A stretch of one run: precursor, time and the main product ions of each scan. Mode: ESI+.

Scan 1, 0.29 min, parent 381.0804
m/z | abundance %
----- | -----
112.0530 | 1
125.0035 | 2
132.0754 | 2
136.0645 | 1
156.0793 | 2
176.9983 | 1
203.0491 | 1
222.0256 | 1
244.0870 | 1
248.8257 | 1
250.0713 | 1
253.0853 | 2
262.1055 | 1
269.1239 | 1
273.0690 | 1
297.1715 | 1
305.0784 | 1
319.6649 | 1
363.1186 | 1
372.8725 | 2
379.0517 | 1
381.0813 | 100

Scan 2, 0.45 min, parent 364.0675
m/z | abundance %
----- | -----
119.0358 | 5
120.0632 | 5
129.0972 | 5
152.0561 | 100
153.0575 | 9
158.9988 | 7
159.0285 | 10
168.9553 | 6
174.0154 | 8
207.9349 | 7
231.0843 | 11
232.0860 | 5
237.0539 | 14
248.9392 | 5
274.0067 | 6
292.0286 | 7
292.9235 | 6
309.0310 | 6
325.0883 | 8
337.0944 | 6
361.0606 | 6
364.0691 | 14

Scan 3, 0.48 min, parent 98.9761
m/z | abundance %
----- | -----
90.9485 | 5
98.9764 | 100

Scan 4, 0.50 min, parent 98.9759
m/z | abundance %
----- | -----
97.9647 | 5
98.9762 | 100

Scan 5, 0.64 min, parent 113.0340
m/z | abundance %
----- | -----
84.0110 | 8
86.0153 | 15
92.0026 | 7
92.0246 | 4
113.0347 | 100

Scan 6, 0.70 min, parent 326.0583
m/z | abundance %
----- | -----
102.0538 | 8
130.0497 | 10
136.0040 | 11
137.0409 | 15
163.0677 | 15
182.0339 | 11
188.0214 | 16
193.0343 | 9
211.0108 | 11
211.0433 | 9
211.0967 | 10
222.0516 | 10
223.0569 | 14
231.9104 | 12
233.0294 | 12
237.0195 | 16
243.0130 | 14
257.0797 | 24
265.0231 | 15
317.0508 | 8
319.0576 | 10
326.0580 | 100

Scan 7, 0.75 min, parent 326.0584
m/z | abundance %
----- | -----
84.0444 | 19
142.9851 | 12
154.9738 | 12
165.0332 | 14
174.9950 | 21
181.0676 | 23
183.0100 | 21
191.0140 | 14
205.0268 | 17
211.0652 | 20
253.0168 | 13
257.0792 | 23
262.0360 | 15
264.0476 | 13
272.0238 | 13
284.0305 | 12
286.0634 | 25
300.0299 | 19
300.9079 | 13
306.0061 | 13
318.0456 | 15
326.0569 | 100

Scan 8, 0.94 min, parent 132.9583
m/z | abundance %
----- | -----
86.0956 | 32
87.1054 | 19
101.0609 | 15
116.9274 | 13
121.0350 | 15
121.9668 | 13
123.0408 | 11
130.9993 | 12
132.9589 | 100

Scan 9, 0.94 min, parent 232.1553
m/z | abundance %
----- | -----
85.0305 | 18
96.0857 | 8
133.1024 | 10
142.9552 | 10
148.9688 | 8
150.9690 | 8
152.9539 | 8
157.0075 | 10
166.0142 | 8
172.9857 | 17
173.0809 | 18
174.0874 | 9
185.0128 | 9
190.9645 | 14
190.9867 | 10
191.9690 | 9
192.9730 | 12
194.9771 | 10
209.9845 | 8
210.9334 | 8
213.0151 | 10
232.1535 | 100

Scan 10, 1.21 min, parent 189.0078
m/z | abundance %
----- | -----
84.9606 | 10
98.9762 | 100
102.9686 | 9
115.0525 | 9
116.9859 | 40
127.0563 | 13
128.9873 | 31
129.9759 | 14
130.9637 | 11
132.1040 | 11
134.9986 | 15
143.1173 | 11
146.9938 | 15
160.9725 | 9
161.0118 | 24
163.0140 | 12
167.0031 | 16
167.0205 | 13
170.0318 | 9
179.0224 | 11
187.0890 | 11
189.0040 | 38

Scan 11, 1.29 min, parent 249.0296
m/z | abundance %
----- | -----
98.9742 | 17
100.9893 | 11
102.9692 | 11
116.9853 | 13
118.0853 | 14
128.9825 | 21
136.0486 | 24
144.0935 | 10
159.0095 | 23
161.0102 | 18
165.0066 | 9
174.9803 | 11
185.0981 | 13
189.0081 | 88
191.0208 | 10
191.0717 | 14
206.0392 | 15
207.0162 | 100
207.9959 | 11
208.9698 | 10
224.9950 | 10
244.1249 | 9

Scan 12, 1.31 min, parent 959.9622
m/z | abundance %
----- | -----
331.3055 | 14
396.7957 | 8
397.8345 | 9
577.9726 | 10
586.8458 | 8
609.8531 | 8
617.9681 | 9
627.7576 | 10
631.3320 | 8
675.9611 | 9
676.3723 | 13
702.7832 | 10
717.0106 | 9
724.9351 | 9
737.9073 | 10
777.4869 | 8
825.9952 | 13
852.7813 | 10
880.0751 | 11
922.0107 | 15
957.9980 | 12
959.9662 | 100

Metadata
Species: Mus musculus
Instrument: Bruker impact HD (Q-TOF)
Study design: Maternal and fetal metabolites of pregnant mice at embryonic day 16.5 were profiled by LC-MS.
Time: embryonic day 16.5
Data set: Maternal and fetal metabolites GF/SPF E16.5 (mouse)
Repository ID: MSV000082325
